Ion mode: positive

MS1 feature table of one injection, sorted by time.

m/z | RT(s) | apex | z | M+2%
686.661 | 932 | 2.6e1 | - | -
653.690 | 932 | 1.1e1 | - | -
178.995 | 932 | 9.2e0 | - | -
507.286 | 933 | 3.7e1 | - | -
551.543 | 933 | 2.9e1 | - | -
664.679 | 933 | 2.8e1 | - | -
525.525 | 933 | 2.3e1 | - | -
117.966 | 933 | 1.9e1 | - | -
487.371 | 933 | 1.7e1 | - | -
513.533 | 933 | 1.0e1 | - | -
486.526 | 933 | 1.0e1 | - | -
621.619 | 933 | 3.2e1 | - | -
245.893 | 933 | 3.1e1 | - | -
138.983 | 933 | 3.0e1 | - | -
663.675 | 933 | 2.7e1 | - | -
603.579 | 933 | 2.4e1 | - | -
286.913 | 933 | 2.3e1 | - | -
555.578 | 933 | 2.1e1 | - | -
103.960 | 933 | 1.9e1 | - | -
544.498 | 933 | 1.7e1 | - | -
571.499 | 933 | 1.4e1 | - | -
473.347 | 933 | 1.1e1 | - | -
183.968 | 933 | 1.1e1 | - | -
145.959 | 934 | 4.4e1 | - | -
593.595 | 934 | 2.7e1 | - | -
586.560 | 934 | 2.5e1 | - | -
677.680 | 934 | 2.3e1 | - | -
484.490 | 934 | 2.1e1 | - | -
241.893 | 934 | 1.7e1 | - | -
494.818 | 934 | 1.6e1 | - | -
928.247 | 934 | 1.6e1 | - | -
495.474 | 934 | 1.4e1 | - | -
454.444 | 934 | 1.3e1 | - | -
467.289 | 934 | 1.0e1 | - | -
512.530 | 934 | 3.4e1 | - | -
619.615 | 934 | 2.7e1 | - | -
490.444 | 934 | 1.1e1 | - | -
478.447 | 934 | 1.1e1 | - | -
602.577 | 935 | 3.4e1 | - | -
508.494 | 935 | 3.2e1 | - | -
542.575 | 935 | 2.4e1 | - | -
663.650 | 935 | 2.4e1 | - | -
182.196 | 935 | 2.3e1 | - | -
149.026 | 935 | 9.9e0 | - | -
600.555 | 935 | 3.4e1 | - | -
676.680 | 935 | 3.2e1 | - | -
565.571 | 935 | 3.1e1 | - | -
496.484 | 935 | 3.1e1 | - | -
546.510 | 935 | 3.0e1 | - | -
623.634 | 935 | 2.9e1 | - | -
494.473 | 935 | 2.7e1 | - | -
136.031 | 935 | 1.3e1 | - | -
549.522 | 936 | 3.0e1 | - | -
577.556 | 936 | 2.7e1 | - | -
567.584 | 936 | 2.4e1 | - | -
643.596 | 936 | 2.3e1 | - | -
702.685 | 936 | 2.0e1 | - | -
357.270 | 936 | 1.9e1 | - | -
570.479 | 936 | 1.9e1 | - | -
102.095 | 936 | 9.2e0 | - | -
540.560 | 936 | 5.2e1 | - | -
536.528 | 936 | 5.2e1 | - | -
534.512 | 936 | 3.7e1 | - | -
591.578 | 936 | 3.4e1 | - | -
565.551 | 936 | 3.1e1 | - | -
644.615 | 936 | 3.0e1 | - | -
658.636 | 936 | 2.9e1 | - | -
511.515 | 936 | 2.0e1 | - | -
480.457 | 936 | 1.8e1 | - | -
445.334 | 936 | 1.4e1 | - | -
717.709 | 936 | 1.3e1 | - | -
136.031 | 936 | 1.3e1 | - | -
715.697 | 936 | 1.2e1 | - | -
490.444 | 936 | 1.1e1 | - | -
228.208 | 936 | 1.0e1 | - | -
660.653 | 937 | 3.3e1 | - | -
609.620 | 937 | 2.8e1 | - | -
688.672 | 937 | 2.7e1 | - | -
492.463 | 937 | 1.7e1 | - | -
645.632 | 937 | 1.7e1 | - | -
583.600 | 937 | 1.6e1 | - | -
527.544 | 937 | 1.3e1 | - | -
618.412 | 937 | 1.2e1 | - | -
749.526 | 937 | 9.1e0 | - | -
590.574 | 937 | 4.5e1 | - | -
628.574 | 937 | 2.3e1 | - | -
671.633 | 937 | 1.8e1 | - | -
499.499 | 937 | 1.4e1 | - | -
285.922 | 937 | 1.1e1 | - | -
716.212 | 937 | 1.0e1 | - | -
145.962 | 938 | 4.5e1 | - | -
648.651 | 938 | 4.5e1 | - | -
567.572 | 938 | 3.7e1 | - | -
581.588 | 938 | 3.5e1 | - | -
560.518 | 938 | 2.8e1 | - | -
563.547 | 938 | 2.7e1 | - | -
575.556 | 938 | 2.3e1 | - | -
113.520 | 938 | 1.1e1 | - | -
554.565 | 938 | 5.4e1 | - | -
551.542 | 938 | 3.5e1 | - | -
587.560 | 938 | 1.7e1 | - | -
535.518 | 938 | 1.4e1 | - | -
630.600 | 939 | 3.1e1 | - | -
101.012 | 939 | 2.3e1 | - | -
548.527 | 939 | 4.7e1 | - | -
616.593 | 939 | 4.1e1 | - | -
284.919 | 939 | 3.5e1 | - | -
593.595 | 939 | 3.0e1 | - | -
520.504 | 939 | 2.4e1 | - | -
509.481 | 939 | 1.6e1 | - | -
456.465 | 939 | 1.1e1 | - | -
602.566 | 940 | 3.4e1 | - | -
561.532 | 940 | 2.2e1 | - | -
413.275 | 940 | 1.6e1 | - | -
545.480 | 940 | 1.4e1 | - | -
112.088 | 940 | 1.3e1 | - | -
524.522 | 940 | 4.7e1 | - | -
610.629 | 940 | 4.7e1 | - | -
633.613 | 940 | 3.1e1 | - | -
619.597 | 940 | 3.0e1 | - | -
642.591 | 940 | 2.3e1 | - | -
678.711 | 940 | 2.2e1 | - | -
137.968 | 940 | 1.0e1 | - | -
594.598 | 941 | 5.1e1 | - | -
590.581 | 941 | 4.4e1 | - | -
660.653 | 941 | 3.5e1 | - | -
651.676 | 941 | 2.9e1 | - | -
637.656 | 941 | 2.6e1 | - | -
589.562 | 941 | 2.3e1 | - | -
514.545 | 941 | 2.3e1 | - | -
688.686 | 941 | 2.2e1 | - | -
494.477 | 941 | 1.8e1 | - | -
759.585 | 941 | 9.1e0 | - | -
582.589 | 941 | 4.0e1 | - | -
522.520 | 941 | 3.9e1 | - | -
553.558 | 941 | 3.6e1 | - | -
658.633 | 941 | 3.4e1 | - | -
635.641 | 941 | 3.2e1 | - | -
357.270 | 941 | 1.9e1 | - | -
422.310 | 941 | 1.8e1 | - | -
217.108 | 941 | 1.6e1 | - | -
424.390 | 941 | 1.1e1 | - | -
647.635 | 942 | 2.7e1 | - | -
700.679 | 942 | 2.4e1 | - | -
506.474 | 942 | 2.3e1 | - | -
654.601 | 942 | 1.5e1 | - | -
559.512 | 942 | 1.3e1 | - | -
656.616 | 942 | 2.8e1 | - | -
549.520 | 942 | 2.4e1 | - | -
927.254 | 942 | 2.3e1 | - | -
401.299 | 942 | 2.1e1 | - | -
694.624 | 942 | 1.7e1 | - | -
699.647 | 942 | 1.4e1 | - | -
638.672 | 943 | 3.2e1 | - | -
672.646 | 943 | 2.8e1 | - | -
690.703 | 943 | 2.6e1 | - | -
484.413 | 943 | 2.6e1 | - | -
631.601 | 943 | 2.4e1 | - | -
401.290 | 943 | 1.8e1 | - | -
730.728 | 943 | 1.6e1 | - | -
752.724 | 943 | 1.1e1 | - | -
593.594 | 943 | 3.6e1 | - | -
609.619 | 943 | 2.8e1 | - | -
523.516 | 943 | 2.5e1 | - | -
686.682 | 943 | 2.1e1 | - | -
102.133 | 943 | 1.4e1 | - | -
136.023 | 943 | 1.2e1 | - | -
758.744 | 943 | 1.0e1 | - | -
644.613 | 944 | 3.2e1 | - | -
518.471 | 944 | 2.1e1 | - | -
480.461 | 944 | 2.0e1 | - | -
841.540 | 944 | 2.0e1 | - | -
482.477 | 944 | 2.0e1 | - | -
728.723 | 944 | 1.6e1 | - | -
540.550 | 944 | 4.6e1 | - | -
648.644 | 944 | 3.9e1 | - | -
678.685 | 944 | 3.3e1 | - | -
614.573 | 944 | 3.1e1 | - | -
603.566 | 944 | 2.5e1 | - | -
643.598 | 944 | 2.2e1 | - | -
691.692 | 944 | 1.9e1 | - | -
114.017 | 944 | 1.7e1 | - | -
712.679 | 944 | 1.4e1 | - | -
507.472 | 944 | 1.3e1 | - | -
588.565 | 945 | 4.4e1 | - | -
560.533 | 945 | 3.6e1 | - | -
145.961 | 945 | 3.1e1 | - | -
730.742 | 945 | 1.6e1 | - | -
527.542 | 945 | 1.6e1 | - | -
114.021 | 945 | 1.5e1 | - | -
937.587 | 945 | 1.3e1 | - | -
490.443 | 945 | 1.2e1 | - | -
112.521 | 945 | 5.3e1 | - | -
622.625 | 945 | 5.1e1 | 1 | -
666.685 | 945 | 3.1e1 | - | -
413.281 | 945 | 2.2e1 | - | -
702.689 | 945 | 2.2e1 | - | -
583.618 | 945 | 2.2e1 | - | -
613.568 | 945 | 1.7e1 | - | -
694.739 | 945 | 1.6e1 | - | -
142.994 | 946 | 2.9e1 | - | -
649.659 | 946 | 2.9e1 | - | -
535.506 | 946 | 2.2e1 | - | -
612.526 | 946 | 1.8e1 | - | -
655.608 | 946 | 1.4e1 | - | -
100.964 | 946 | 1.4e1 | - | -
595.606 | 946 | 3.6e1 | - | -
607.596 | 946 | 3.5e1 | - | -
629.598 | 946 | 2.2e1 | - | -
509.347 | 946 | 2.2e1 | - | -
690.691 | 947 | 4.5e1 | - | -
548.527 | 947 | 4.5e1 | - | -
546.512 | 947 | 3.7e1 | - | -
649.646 | 947 | 3.1e1 | - | -
642.605 | 947 | 3.1e1 | - | -
506.480 | 947 | 2.5e1 | - | -
708.728 | 947 | 1.8e1 | - | -
740.704 | 947 | 1.6e1 | - | -
619.440 | 947 | 1.6e1 | - | -
685.641 | 947 | 1.5e1 | - | -
138.989 | 947 | 1.5e1 | - | -
397.221 | 947 | 5.0e1 | - | -
676.684 | 947 | 3.7e1 | - | -
553.566 | 947 | 3.3e1 | - | -
284.919 | 947 | 3.0e1 | - | -
677.681 | 947 | 2.9e1 | - | -
523.492 | 947 | 2.7e1 | - | -
494.471 | 947 | 2.5e1 | - | -
541.557 | 947 | 2.2e1 | - | -
716.696 | 947 | 1.9e1 | - | -
687.641 | 947 | 1.9e1 | - | -
521.504 | 947 | 1.7e1 | - | -
526.536 | 948 | 4.4e1 | - | -
581.595 | 948 | 4.4e1 | - | -
569.594 | 948 | 2.8e1 | - | -
520.485 | 948 | 2.4e1 | - | -
494.482 | 948 | 2.0e1 | - | -
602.575 | 948 | 5.2e1 | - | -
650.663 | 948 | 5.0e1 | - | -
510.507 | 948 | 4.1e1 | - | -
186.986 | 948 | 3.9e1 | - | -
597.629 | 948 | 1.9e1 | - | -
654.600 | 948 | 1.9e1 | - | -
371.288 | 948 | 1.3e1 | - | -
422.307 | 949 | 1.9e1 | - | -
928.261 | 949 | 1.5e1 | - | -
708.502 | 949 | 1.1e1 | - | -
117.965 | 949 | 1.0e1 | - | -
397.226 | 949 | 3.9e1 | - | -
678.698 | 949 | 3.7e1 | - | -
496.496 | 949 | 3.2e1 | - | -
138.982 | 949 | 1.7e1 | - | -
717.631 | 949 | 1.5e1 | - | -
630.610 | 950 | 4.4e1 | - | -
567.575 | 950 | 3.8e1 | - | -
702.699 | 950 | 3.4e1 | 1 | -
525.529 | 950 | 2.8e1 | - | -
712.668 | 950 | 2.5e1 | - | -
599.549 | 950 | 1.3e1 | - | -
634.631 | 950 | 5.4e1 | - | -
633.611 | 950 | 3.6e1 | - | -
609.611 | 950 | 3.3e1 | - | -
691.710 | 950 | 2.7e1 | - | -
624.644 | 951 | 4.8e1 | - | -
579.577 | 951 | 3.5e1 | - | -
645.611 | 951 | 3.4e1 | - | -
573.515 | 951 | 3.2e1 | - | -
673.644 | 951 | 2.5e1 | - | -
744.748 | 951 | 1.3e1 | - | -
667.591 | 951 | 1.3e1 | - | -
708.502 | 951 | 1.1e1 | - | -
141.990 | 951 | 4.7e1 | - | -
605.591 | 951 | 4.5e1 | - | -
574.540 | 951 | 4.4e1 | - | -
548.534 | 951 | 4.2e1 | - | -
560.521 | 951 | 4.1e1 | - | -
690.690 | 951 | 3.9e1 | - | -
563.541 | 951 | 3.8e1 | - | -
527.536 | 951 | 1.4e1 | - | -
536.529 | 952 | 4.5e1 | - | -
658.634 | 952 | 4.3e1 | - | -
531.477 | 952 | 1.6e1 | - | -
438.393 | 952 | 1.3e1 | - | -
565.558 | 952 | 3.7e1 | - | -
589.560 | 952 | 3.2e1 | - | -
659.640 | 952 | 3.1e1 | - | -
561.527 | 952 | 2.8e1 | - | -
549.520 | 952 | 2.7e1 | - | -
661.632 | 952 | 2.6e1 | - | -
716.700 | 952 | 2.0e1 | - | -
399.318 | 952 | 1.6e1 | - | -
588.558 | 953 | 4.3e1 | - | -
581.581 | 953 | 4.1e1 | - | -
498.510 | 953 | 3.0e1 | - | -
572.512 | 953 | 2.9e1 | - | -
546.512 | 953 | 2.8e1 | - | -
575.542 | 953 | 2.7e1 | - | -
492.457 | 953 | 2.2e1 | - | -
706.722 | 953 | 2.0e1 | - | -
708.502 | 953 | 1.1e1 | - | -
635.636 | 953 | 3.3e1 | - | -
570.605 | 953 | 2.7e1 | - | -
528.548 | 953 | 2.6e1 | - | -
145.959 | 953 | 2.5e1 | - | -
611.651 | 953 | 2.3e1 | - | -
700.674 | 953 | 2.3e1 | - | -
483.477 | 953 | 1.6e1 | - | -
660.646 | 954 | 4.5e1 | - | -
586.530 | 954 | 3.4e1 | - | -
339.354 | 954 | 2.9e1 | - | -
670.638 | 954 | 2.8e1 | - | -
136.027 | 954 | 2.2e1 | - | -
514.539 | 954 | 1.6e1 | - | -
928.261 | 954 | 1.5e1 | - | -
665.437 | 954 | 1.2e1 | - | -
536.523 | 954 | 5.1e1 | - | -
672.649 | 954 | 3.6e1 | - | -
384.353 | 954 | 3.1e1 | - | -
688.685 | 954 | 3.0e1 | - | -
603.560 | 954 | 2.4e1 | - | -
284.913 | 954 | 2.4e1 | - | -
701.652 | 954 | 1.8e1 | - | -
142.993 | 954 | 1.8e1 | - | -
616.587 | 955 | 5.4e1 | - | -
662.667 | 955 | 5.0e1 | - | -
524.520 | 955 | 4.7e1 | - | -
652.678 | 955 | 4.1e1 | - | -
619.590 | 955 | 3.2e1 | - | -
704.695 | 955 | 3.0e1 | - | -
692.710 | 955 | 3.0e1 | - | -
651.668 | 955 | 2.8e1 | - | -
112.091 | 955 | 2.1e1 | - | -
663.469 | 955 | 1.6e1 | - | -
490.443 | 955 | 9.1e0 | - | -
664.691 | 955 | 4.6e1 | - | -
245.887 | 955 | 2.2e1 | - | -
413.278 | 955 | 2.2e1 | - | -
641.594 | 955 | 1.9e1 | - | -
504.465 | 955 | 1.3e1 | - | -
110.020 | 955 | 1.1e1 | - | -
619.607 | 956 | 3.6e1 | - | -
532.490 | 956 | 3.3e1 | - | -
223.997 | 956 | 3.2e1 | - | -
569.589 | 956 | 3.1e1 | - | -
631.608 | 956 | 2.9e1 | - | -
401.296 | 956 | 2.8e1 | - | -
656.613 | 956 | 2.5e1 | - | -
506.471 | 956 | 2.2e1 | - | -
541.562 | 956 | 2.2e1 | - | -
518.475 | 956 | 2.1e1 | - | -
758.568 | 956 | 1.7e1 | - | -
141.000 | 956 | 4.6e1 | - | -
607.602 | 956 | 4.2e1 | - | -
549.521 | 956 | 3.0e1 | - | -
645.626 | 956 | 2.9e1 | - | -
633.624 | 956 | 2.5e1 | - | -
587.543 | 956 | 2.3e1 | - | -
286.915 | 956 | 1.4e1 | - | -
470.487 | 956 | 1.1e1 | - | -
638.659 | 957 | 5.0e1 | - | -
678.693 | 957 | 3.7e1 | - | -
484.406 | 957 | 2.2e1 | - | -
493.469 | 957 | 1.8e1 | - | -
424.378 | 957 | 1.4e1 | - | -
676.674 | 957 | 4.2e1 | - | -
642.604 | 957 | 3.1e1 | - | -
273.171 | 957 | 1.9e1 | - | -
664.488 | 957 | 1.5e1 | - | -
184.994 | 958 | 5.4e1 | - | -
624.637 | 958 | 4.5e1 | - | -
595.601 | 958 | 4.3e1 | - | -
591.582 | 958 | 4.1e1 | - | -
555.564 | 958 | 2.3e1 | - | -
521.494 | 958 | 2.2e1 | - | -
715.203 | 958 | 1.3e1 | - | -
634.640 | 958 | 5.3e1 | - | -
524.524 | 958 | 5.0e1 | - | -
650.672 | 958 | 4.6e1 | - | -
664.672 | 958 | 4.0e1 | - | -
710.695 | 958 | 2.7e1 | - | -
498.516 | 958 | 2.4e1 | - | -
720.747 | 958 | 1.7e1 | - | -
149.026 | 958 | 1.1e1 | - | -
644.613 | 959 | 3.6e1 | - | -
494.467 | 959 | 2.9e1 | - | -
686.665 | 959 | 2.6e1 | - | -
523.365 | 959 | 2.6e1 | - | -
506.483 | 959 | 2.3e1 | - | -
747.576 | 959 | 1.6e1 | - | -
577.558 | 959 | 4.2e1 | - | -
579.577 | 959 | 3.9e1 | - | -
690.695 | 959 | 3.2e1 | - | -
661.651 | 959 | 3.1e1 | - | -
496.482 | 959 | 2.8e1 | - | -
565.563 | 960 | 4.5e1 | - | -
534.515 | 960 | 3.8e1 | - | -
600.426 | 960 | 3.3e1 | - | -
313.249 | 960 | 3.1e1 | - | -
684.652 | 960 | 2.7e1 | - | -
413.290 | 960 | 2.0e1 | - | -
